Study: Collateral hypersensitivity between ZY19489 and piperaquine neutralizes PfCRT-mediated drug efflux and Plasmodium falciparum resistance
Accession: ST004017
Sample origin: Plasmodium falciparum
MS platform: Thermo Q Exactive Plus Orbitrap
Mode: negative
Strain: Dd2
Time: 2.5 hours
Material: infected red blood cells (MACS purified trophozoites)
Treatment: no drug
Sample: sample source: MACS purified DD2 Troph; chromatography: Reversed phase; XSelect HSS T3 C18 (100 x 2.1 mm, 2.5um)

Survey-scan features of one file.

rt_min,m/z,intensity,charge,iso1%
15.84,525.462,1.0e5,2,42
15.84,513.973,8.2e4,-,-
15.84,418.245,7.6e4,1,24
15.85,426.023,9.9e4,-,-
15.85,778.962,8.2e4,2,47
15.86,646.882,1.4e5,1,20
15.86,532.443,9.5e4,-,-
15.86,987.978,9.0e4,1,32
15.87,620.427,3.2e5,1,7
15.87,506.980,2.1e5,-,-
15.87,505.873,8.1e4,-,-
15.87,620.928,7.5e4,-,-
15.88,366.929,1.6e5,-,-
15.89,734.864,4.3e5,1,17
15.90,293.140,8.8e4,1,20
15.91,300.255,1.9e5,1,16
15.91,313.130,1.7e5,1,19
15.91,411.396,9.5e4,1,26
15.92,373.151,1.5e5,1,17
15.92,502.966,7.2e4,1,12
16.00,392.264,2.2e5,1,16
16.00,391.268,1.1e5,1,14
16.01,266.104,7.5e4,1,14
16.04,415.355,2.4e5,1,25
16.05,343.261,9.3e4,1,20
16.06,361.271,4.4e5,1,20
16.06,347.256,1.2e5,1,19
16.06,337.227,8.2e4,1,21
16.07,254.067,7.9e4,1,14
16.08,275.070,8.0e4,1,16
16.10,256.229,3.0e5,1,16
16.10,528.237,1.3e5,2,50
16.10,428.132,1.2e5,2,37
16.20,343.140,3.2e5,1,17
16.20,333.112,1.3e5,1,18
16.24,652.212,2.0e5,1,30
16.26,272.115,2.7e5,1,11
16.32,371.060,6.5e5,1,20
16.32,260.187,1.0e5,1,15
16.32,340.261,7.5e4,1,21
16.34,270.208,2.1e5,1,15
16.34,385.308,1.3e5,1,22
16.34,272.151,9.3e4,1,14
16.36,399.324,2.2e5,1,26
16.36,356.209,1.4e5,1,19
16.36,348.149,9.2e4,1,17
16.36,858.845,6.9e4,2,94
16.39,270.135,1.6e5,1,13
16.39,254.213,1.4e5,1,16
16.39,268.229,1.1e5,1,18
16.41,260.046,7.1e4,-,-
16.42,262.038,3.7e5,-,-
16.42,364.214,2.6e5,1,23
16.42,293.080,2.6e5,1,20
16.42,263.035,2.4e5,-,-
16.42,261.042,2.3e5,-,-
16.42,302.198,2.2e5,1,17
16.42,382.224,1.1e5,1,22
16.42,378.229,1.1e5,1,22
16.42,577.772,9.3e4,2,52
16.42,475.355,9.2e4,1,27
16.42,306.046,8.6e4,-,-
16.42,309.135,7.5e4,1,18
16.42,350.198,7.4e4,1,18
16.44,298.239,1.2e5,1,19
16.45,256.120,8.2e4,-,-
16.46,260.151,8.0e4,1,14
16.46,292.139,7.9e4,-,-
16.46,428.132,7.0e4,2,43
16.48,316.141,1.3e5,1,15
16.48,284.224,1.3e5,1,16
16.50,397.308,1.7e5,1,23
16.52,273.182,8.8e4,1,14
16.54,415.319,1.0e5,1,24
16.55,250.182,9.6e4,1,18
16.56,594.006,1.2e5,1,14
16.57,285.255,9.1e4,1,17
16.60,358.224,1.2e5,1,19
16.60,515.407,7.0e4,1,30
16.61,273.113,4.5e5,-,-
16.61,265.127,4.1e5,-,-
16.61,272.117,3.3e5,1,9
16.61,264.131,1.9e5,1,9
16.61,388.271,1.9e5,1,24
16.61,333.192,9.7e4,1,18
16.61,432.261,9.6e4,1,24
16.61,317.120,9.5e4,-,-
16.61,357.049,8.7e4,1,9
16.61,316.124,8.6e4,-,-
16.61,271.121,8.3e4,-,-
16.61,287.129,7.5e4,-,-
16.62,327.199,2.7e5,1,15
16.62,341.195,9.3e4,1,20
16.64,275.109,7.3e4,-,-
16.65,535.085,3.8e5,2,42
16.65,517.423,1.6e5,1,28
16.65,446.350,7.0e4,1,32
16.68,296.187,2.6e5,1,18
16.69,261.135,1.3e5,1,14
16.69,392.265,1.2e5,1,14
16.73,282.148,2.7e5,-,-
16.73,256.156,1.7e5,1,14
16.73,395.292,7.2e4,1,26
16.74,360.182,1.6e5,1,13
16.74,300.218,1.0e5,1,17
16.76,282.148,3.3e5,1,13
16.76,359.186,1.3e5,1,12
16.76,292.177,7.5e4,1,15
16.77,272.168,7.8e4,1,20
16.79,387.287,7.7e4,1,24
16.80,264.245,6.8e4,1,17
16.81,300.182,8.7e4,1,14
16.84,287.198,3.6e5,1,16
16.85,385.308,8.1e4,-,-
16.87,268.229,1.9e5,1,17
16.88,393.290,7.8e4,1,22
16.90,357.313,4.8e5,1,22
16.93,259.167,3.8e5,1,13
16.93,808.120,2.2e5,1,24
16.94,359.126,1.8e5,1,19
17.03,413.339,1.1e5,1,27
17.06,317.158,3.6e5,1,10
17.06,294.133,1.4e5,1,14
17.06,459.309,7.2e4,1,24
17.09,634.322,6.1e5,1,34
17.11,302.198,3.0e5,1,18
17.11,326.198,1.7e5,1,20
17.16,285.255,2.0e5,1,17
17.18,355.261,4.0e5,1,21
17.20,345.276,1.5e5,1,20
17.21,258.135,1.5e5,1,13
17.24,358.224,1.3e5,1,20
17.25,254.140,4.2e5,1,13
17.25,268.119,2.5e5,1,14
17.27,392.264,1.8e5,1,19
17.27,401.339,1.0e5,1,23
17.28,391.268,8.5e4,1,17
17.29,404.287,8.8e4,-,-
17.31,268.192,1.1e5,1,17
17.31,382.258,7.0e4,1,21
17.32,434.271,7.6e4,1,18
17.34,503.388,8.3e4,1,23
17.34,459.381,8.1e4,1,28
17.34,250.182,7.7e4,1,18
17.35,763.365,7.4e4,1,39
17.36,317.245,2.4e5,1,18
17.38,529.423,1.3e5,1,31
17.38,303.193,8.7e4,1,15
17.39,324.255,2.3e5,1,20
17.40,342.229,3.3e5,1,21
17.40,403.282,1.2e5,-,-
17.40,388.271,8.1e4,1,22
17.41,264.138,2.4e5,1,13
17.41,362.178,7.9e4,-,-
17.42,274.166,6.7e5,1,14
17.42,636.199,6.8e4,1,30
17.43,310.239,6.1e5,1,20
17.44,499.413,1.6e5,1,30
17.44,294.170,1.3e5,-,-
17.45,429.370,1.2e5,1,25
17.47,332.262,2.1e5,1,16
17.47,376.269,1.6e5,1,19
17.47,351.266,1.2e5,1,21
17.47,375.273,8.1e4,1,16
17.48,261.135,1.7e5,1,13
17.51,284.224,6.6e5,1,17
17.51,660.246,8.7e4,1,30
17.54,892.408,3.2e5,1,45
17.54,256.120,2.8e5,1,12
17.54,350.921,2.1e5,-,-
17.54,445.700,1.6e5,2,50
17.55,483.418,7.5e4,1,27
17.56,258.171,1.6e5,1,14
17.56,252.125,1.4e5,1,15
17.56,254.104,6.8e4,1,13
17.57,316.141,1.1e5,1,14
17.58,357.240,1.1e5,1,19
17.62,334.186,1.2e5,1,11
17.62,331.261,1.0e5,-,-
17.63,270.135,3.8e5,1,13
17.63,271.240,1.6e5,1,16
17.65,258.135,3.8e5,1,13
17.66,339.302,2.0e5,1,22
17.66,375.279,1.9e5,1,23
17.66,397.308,1.9e5,1,24
17.67,385.308,2.7e5,1,23
17.68,359.256,2.1e5,1,19
17.68,274.130,1.0e5,1,15
17.69,332.209,1.1e5,1,16
17.69,277.193,8.4e4,1,17
17.69,286.203,6.8e4,1,17
17.70,250.182,3.5e5,1,15
17.70,288.146,2.4e5,1,14
17.70,321.183,1.0e5,1,18
17.71,289.128,9.8e4,-,-
17.71,379.297,9.7e4,1,23
17.72,278.177,3.4e5,-,-
17.72,293.140,2.6e5,1,17
17.72,338.198,2.0e5,1,21
17.72,269.188,1.0e5,1,15
